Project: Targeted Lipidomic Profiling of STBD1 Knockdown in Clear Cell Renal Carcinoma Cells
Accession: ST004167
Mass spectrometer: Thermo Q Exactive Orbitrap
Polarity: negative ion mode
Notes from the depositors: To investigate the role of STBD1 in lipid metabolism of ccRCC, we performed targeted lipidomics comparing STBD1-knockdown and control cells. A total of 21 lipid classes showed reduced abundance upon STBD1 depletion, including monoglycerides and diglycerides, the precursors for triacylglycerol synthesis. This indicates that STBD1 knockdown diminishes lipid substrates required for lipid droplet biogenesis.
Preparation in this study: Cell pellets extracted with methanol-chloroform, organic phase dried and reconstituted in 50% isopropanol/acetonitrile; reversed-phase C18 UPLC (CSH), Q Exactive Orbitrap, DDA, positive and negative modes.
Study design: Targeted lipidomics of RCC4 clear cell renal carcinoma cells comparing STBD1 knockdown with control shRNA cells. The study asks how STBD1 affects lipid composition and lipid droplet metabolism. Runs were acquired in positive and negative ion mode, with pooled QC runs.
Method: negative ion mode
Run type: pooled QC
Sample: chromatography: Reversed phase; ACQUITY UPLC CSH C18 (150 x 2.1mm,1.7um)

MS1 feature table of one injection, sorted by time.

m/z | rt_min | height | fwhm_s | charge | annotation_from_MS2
748.5137 | 7.21 | 6.7e5 | 16 | 1 |
951.5219 | 7.21 | 5.6e5 | 6 | 1 |
1019.5092 | 7.21 | 2.6e5 | 8 | 1 |
909.5502 | 7.26 | 4.7e5 | 8 | 1 | PI 40:6, C49H83O13P [M-H]-
716.5322 | 7.29 | 7.4e5 | 6 | 1 | C39H74NO10-
706.5033 | 7.29 | 3.2e5 | 6 | 1 |
721.5506 | 7.32 | 2.5e5 | 10 | 1 | SM 32:0;O2, C37H77N2O6P [M+HCOO]-
859.5345 | 7.37 | 3.8e5 | 21 | - | PI 36:3, C45H81O13P [M-H]-
742.5480 | 7.48 | 5.7e5 | 7 | 1 | C41H76NO10-
733.5506 | 7.48 | 4.9e5 | 8 | 1 |
732.5191 | 7.48 | 2.6e5 | 7 | 1 |
883.5347 | 7.51 | 9.5e5 | 6 | 1 |
821.5348 | 7.51 | 3.1e5 | 19 | 1 | PG 40:6, C46H79O10P [M-H]-
828.5629 | 7.54 | 2.4e6 | 8 | 1 |
896.5503 | 7.54 | 3.6e5 | 6 | 1 |
721.5031 | 7.54 | 2.1e5 | 6 | - |
824.5454 | 7.64 | 9.9e5 | 11 | 1 | PC 36:5, C44H78NO8P [M+HCOO]-
747.5184 | 7.67 | 1.0e6 | 21 | 1 |
885.5502 | 7.67 | 9.9e5 | 10 | 1 |
871.5347 | 7.67 | 2.3e5 | 7 | 1 | PI 37:4, C46H81O13P [M-H]-
897.5506 | 7.72 | 2.5e5 | 6 | 1 | PI 39:5, C48H83O13P [M-H]-
718.5480 | 7.72 | 2.4e5 | 6 | - | C39H76NO10-
753.5418 | 7.75 | 7.8e5 | 10 | 1 |
850.5609 | 7.75 | 6.7e5 | 13 | 1 | PC 38:6, C46H80NO8P [M+HCOO]-
773.5342 | 7.81 | 2.5e6 | 16 | 1 | C42H79O10P [M-H]-
800.5453 | 7.81 | 5.0e5 | 20 | 1 | PC 34:3, C42H78NO8P [M+HCOO]-
841.5214 | 7.81 | 3.0e5 | 12 | 1 |
762.5307 | 7.81 | 2.1e5 | 15 | 1 |
1068.6685 | 7.83 | 2.0e6 | 7 | 1 | C53H98NO20-
1136.6557 | 7.83 | 4.3e5 | 7 | 1 |
1058.6400 | 7.83 | 4.3e5 | 7 | 1 |
737.5920 | 7.86 | 7.4e5 | 6 | 1 |
727.5632 | 7.86 | 4.5e5 | 6 | 1 |
740.5468 | 7.89 | 1.8e7 | 8 | 1 |
808.5347 | 7.89 | 2.0e6 | 8 | 1 |
739.5409 | 7.89 | 1.1e6 | 8 | - |
876.5212 | 7.89 | 8.3e5 | 8 | 1 |
944.5086 | 7.89 | 4.2e5 | 8 | 1 |
736.4925 | 7.91 | 6.5e5 | 8 | 1 | C41H72NO8P [M-H]-
730.5471 | 7.91 | 6.0e5 | 7 | 1 |
720.5195 | 7.91 | 3.5e5 | 7 | - |
798.5049 | 7.91 | 2.3e5 | 8 | 1 |
909.5503 | 7.94 | 2.5e6 | 6 | 1 |
762.5726 | 7.94 | 3.0e5 | 6 | 1 |
977.5387 | 7.94 | 2.5e5 | 8 | 1 |
915.5991 | 7.97 | 2.4e5 | 5 | - |
830.4956 | 8.00 | 3.1e5 | 8 | 1 |
810.5225 | 8.00 | 2.2e5 | 7 | 1 |
762.5072 | 8.02 | 1.8e6 | 8 | 1 |
747.5662 | 8.08 | 1.2e7 | 10 | 1 |
815.5539 | 8.08 | 2.0e6 | 10 | 1 |
850.5609 | 8.08 | 1.0e6 | 11 | 1 | PC 38:6, C46H80NO8P [M+HCOO]-
883.5409 | 8.08 | 8.2e5 | 8 | 1 |
687.5443 | 8.08 | 5.3e5 | 10 | 1 |
903.5221 | 8.08 | 4.1e5 | 11 | 1 | C44H81NaO15P-
951.5284 | 8.08 | 3.3e5 | 7 | 1 |
906.6162 | 8.10 | 4.2e6 | 6 | 1 | C47H88NO15-
974.6033 | 8.10 | 8.9e5 | 6 | 1 |
896.5875 | 8.10 | 5.5e5 | 6 | 1 | C46H87NO13 [M+Cl]-
860.6105 | 8.10 | 5.2e5 | 6 | - |
835.5345 | 8.13 | 6.6e6 | 10 | 1 | PI 34:1, C43H81O13P [M-H]-
737.5376 | 8.13 | 8.5e5 | 6 | 1 |
873.5505 | 8.13 | 2.2e5 | 8 | 1 | PI 37:3, C46H83O13P [M-H]-
834.5297 | 8.16 | 1.5e6 | 8 | - |
876.5763 | 8.16 | 7.9e5 | 11 | 1 | PC 40:7, C48H82NO8P [M+HCOO]-
799.5504 | 8.16 | 7.7e5 | 6 | - | PG 38:3, C44H81O10P [M-H]-
761.5330 | 8.16 | 5.2e5 | 8 | 1 | PG 35:1, C41H79O10P [M-H]-
738.5081 | 8.16 | 4.3e5 | 6 | - |
383.3532 | 8.16 | 3.3e5 | 10 | 1 |
486.2791 | 8.16 | 3.2e5 | 6 | - |
265.1479 | 8.16 | 3.0e5 | 6 | - |
856.5112 | 8.16 | 3.0e5 | 6 | - |
861.5500 | 8.18 | 1.1e7 | 8 | 1 |
760.5582 | 8.18 | 8.7e5 | 6 | - | C41H78NO11-
929.5376 | 8.18 | 3.9e5 | 11 | 1 | C46H83NaO15P-
772.6098 | 8.18 | 3.9e5 | 6 | 1 |
473.2827 | 8.18 | 3.6e5 | 11 | 1 |
885.5501 | 8.21 | 2.6e7 | 8 | 1 |
750.5293 | 8.21 | 4.5e6 | 13 | 1 | PC 30:0, C38H76NO8P [M+HCOO]-
953.5373 | 8.21 | 1.3e6 | 8 | 1 |
818.5172 | 8.21 | 5.6e5 | 11 | 1 |
782.6382 | 8.24 | 9.1e6 | 10 | 1 |
585.3292 | 8.24 | 1.7e6 | 8 | 1 |
850.6252 | 8.24 | 9.8e5 | 10 | 1 |
1021.5245 | 8.24 | 3.6e5 | 6 | 1 |
722.6161 | 8.24 | 3.4e5 | 10 | 1 |
911.5658 | 8.26 | 3.4e6 | 6 | 1 |
561.5231 | 8.26 | 1.1e6 | 6 | 1 |
551.4946 | 8.26 | 4.5e5 | 6 | - |
1070.6846 | 8.26 | 4.0e5 | 6 | 1 |
781.6323 | 8.26 | 3.4e5 | 10 | - |
918.6130 | 8.26 | 3.1e5 | 11 | 1 |
659.5136 | 8.29 | 3.1e5 | 8 | 1 |
773.5814 | 8.29 | 2.4e5 | 8 | - | SM 36:2;O2, C41H81N2O6P [M+HCOO]-
554.4790 | 8.32 | 2.9e6 | 7 | 1 | C33H64NO5-
544.4504 | 8.32 | 8.2e5 | 7 | 1 |
776.5451 | 8.34 | 1.1e7 | 15 | 1 |
844.5324 | 8.34 | 1.2e6 | 13 | 1 |
912.5203 | 8.34 | 4.9e5 | 11 | 1 |
810.5657 | 8.34 | 4.9e5 | 10 | 1 |
766.5156 | 8.34 | 2.1e5 | 13 | 1 |
760.5137 | 8.37 | 1.5e6 | 11 | 1 | PS 34:1, C40H76NO10P [M-H]-
826.5609 | 8.40 | 2.3e6 | 8 | 1 |
894.5477 | 8.40 | 2.3e5 | 10 | 1 |
720.4976 | 8.42 | 8.0e6 | 8 | 1 | C41H71NO7P-
788.4852 | 8.42 | 7.8e5 | 8 | 1 | C42H72NNaO9P-
856.4719 | 8.42 | 2.3e5 | 8 | 1 |
747.5182 | 8.45 | 2.3e6 | 11 | 1 | PG 34:1, C40H77O10P [M-H]-
788.5242 | 8.45 | 1.9e6 | 10 | 1 |
786.5296 | 8.45 | 1.2e6 | 24 | 1 | PS 36:2, C42H78NO10P [M-H]-
810.5292 | 8.45 | 5.0e5 | 11 | 1 |
856.5117 | 8.45 | 2.1e5 | 10 | 1 |
852.5764 | 8.48 | 2.0e6 | 11 | 1 | PC 38:5, C46H82NO8P [M+HCOO]-
836.5445 | 8.48 | 8.0e5 | 10 | 1 | PS 40:5, C46H80NO10P [M-H]-
1421.0663 | 8.48 | 2.7e5 | 6 | - |
920.5639 | 8.48 | 2.6e5 | 10 | 1 |
815.5061 | 8.48 | 2.6e5 | 11 | - |
744.5635 | 8.51 | 3.3e7 | 6 | 1 | C41H78NO10-
734.5345 | 8.51 | 4.8e6 | 6 | 1 |
580.4949 | 8.51 | 3.7e6 | 6 | 1 | C35H66NO5-
812.5509 | 8.51 | 3.2e6 | 6 | 1 |
761.5531 | 8.51 | 1.8e6 | 6 | 1 |
698.5576 | 8.51 | 1.4e6 | 6 | 1 |
858.5412 | 8.51 | 1.0e6 | 6 | 1 |
570.4661 | 8.51 | 8.0e5 | 6 | 1 |
783.5735 | 8.51 | 4.7e5 | 6 | - |
597.4850 | 8.51 | 3.8e5 | 6 | 1 |
880.5384 | 8.51 | 3.5e5 | 8 | - |
780.4821 | 8.51 | 2.3e5 | 5 | - |
746.5145 | 8.53 | 1.9e6 | 10 | - |
908.6317 | 8.53 | 9.2e5 | 8 | 1 | C47H90NO15-
817.5692 | 8.53 | 7.9e5 | 10 | 1 |
878.5917 | 8.53 | 6.5e5 | 10 | 1 | PC 40:6, C48H84NO8P [M+HCOO]-
773.5341 | 8.53 | 4.7e5 | 10 | 1 | PG 36:2, C42H79O10P [M-H]-
689.5589 | 8.53 | 2.6e5 | 6 | - |
814.5004 | 8.53 | 2.1e5 | 8 | - |
749.5814 | 8.56 | 5.6e6 | 10 | 1 | SM 34:0;O2, C39H81N2O6P [M+HCOO]-
802.5607 | 8.59 | 7.6e6 | 19 | 1 | PC 34:2, C42H80NO8P [M+HCOO]-
870.5479 | 8.59 | 1.0e6 | 13 | 1 |
938.5358 | 8.59 | 3.5e5 | 15 | 1 |
688.4925 | 8.61 | 1.1e6 | 11 | 1 |
722.5126 | 8.64 | 9.0e5 | 10 | 1 | C41H74NO7P [M-H]-
887.5659 | 8.67 | 6.3e6 | 7 | 1 |
738.5082 | 8.67 | 1.7e6 | 8 | 1 | PE 36:4, C41H74NO8P [M-H]-
955.5539 | 8.67 | 5.2e5 | 7 | 1 |
849.5499 | 8.67 | 5.1e5 | 8 | 1 | PI 35:1, C44H83O13P [M-H]-
806.4963 | 8.67 | 2.0e5 | 8 | 1 |
828.5766 | 8.69 | 4.7e6 | 13 | 1 |
875.5657 | 8.69 | 3.1e5 | 11 | 1 | PI 37:2, C46H85O13P [M-H]-
770.5794 | 8.69 | 2.5e5 | 6 | 1 |
714.5082 | 8.72 | 2.4e6 | 10 | 1 |
775.5501 | 8.72 | 1.0e6 | 10 | - |
896.5639 | 8.72 | 6.9e5 | 11 | 1 |
782.4961 | 8.72 | 3.0e5 | 8 | 1 |
964.5508 | 8.72 | 3.0e5 | 10 | 1 |
761.5825 | 8.72 | 2.3e5 | 10 | 1 |
764.5223 | 8.75 | 4.3e6 | 8 | 1 | C43H76NO8P [M-H]-
556.4947 | 8.75 | 5.8e5 | 7 | 1 |
900.4973 | 8.75 | 2.6e5 | 7 | 1 |
832.5100 | 8.77 | 6.2e5 | 8 | 1 |
836.5807 | 8.77 | 5.8e5 | 8 | 1 |
734.5375 | 8.77 | 2.8e5 | 10 | - |
790.5357 | 8.80 | 7.3e5 | 6 | - |
1173.7610 | 8.83 | 1.1e6 | 10 | - |
862.5971 | 8.83 | 2.0e5 | 8 | - |
1550.2096 | 8.85 | 6.3e5 | 8 | 1 |
1618.1942 | 8.85 | 2.8e5 | 6 | 1 |
574.9244 | 8.85 | 2.1e5 | 6 | - |
1178.1914 | 8.85 | 2.0e5 | 8 | - |
575.5387 | 8.88 | 9.6e7 | 8 | 1 |
797.6045 | 8.88 | 3.6e7 | 9 | 1 |
746.5133 | 8.88 | 1.2e7 | 6 | 1 |
529.5329 | 8.88 | 2.8e6 | 6 | 1 |
865.5918 | 8.88 | 2.4e6 | 14 | 1 |
796.5985 | 8.88 | 2.3e6 | 9 | - |
1175.7755 | 8.88 | 1.3e6 | 8 | 1 | C73H107O12-
1068.0593 | 8.88 | 7.0e5 | 6 | - |
814.5008 | 8.88 | 6.0e5 | 6 | 1 |
737.5832 | 8.88 | 5.5e5 | 8 | 1 |
933.5792 | 8.88 | 5.2e5 | 18 | 1 |
674.4555 | 8.88 | 5.2e5 | 8 | 1 |
787.5752 | 8.88 | 4.3e5 | 14 | - |
1277.0531 | 8.88 | 3.8e5 | 5 | 1 |
434.7828 | 8.88 | 3.2e5 | 8 | - |
1499.1153 | 8.88 | 3.1e5 | 8 | 1 |
810.5648 | 8.88 | 2.8e5 | 9 | 1 | C44H80NO7P [M+HCOO]-
565.5099 | 8.91 | 7.5e6 | 8 | 1 |
574.5326 | 8.91 | 6.3e6 | 6 | - |
790.5618 | 8.91 | 2.5e6 | 13 | 1 |
592.5289 | 8.91 | 1.4e6 | 9 | 1 |
812.5453 | 8.91 | 7.3e5 | 11 | 1 |
564.5037 | 8.91 | 7.2e5 | 8 | - |
643.5263 | 8.91 | 7.0e5 | 9 | 1 |
614.5496 | 8.91 | 6.2e5 | 9 | 1 |
573.5265 | 8.91 | 3.3e5 | 5 | - |
611.4575 | 8.91 | 2.8e5 | 9 | - |
619.5643 | 8.91 | 2.2e5 | 8 | - |
823.7166 | 8.91 | 2.0e5 | 9 | - |
746.5791 | 8.94 | 5.2e6 | 8 | 1 | C41H80NO10-
568.4941 | 8.94 | 6.7e5 | 8 | 1 |
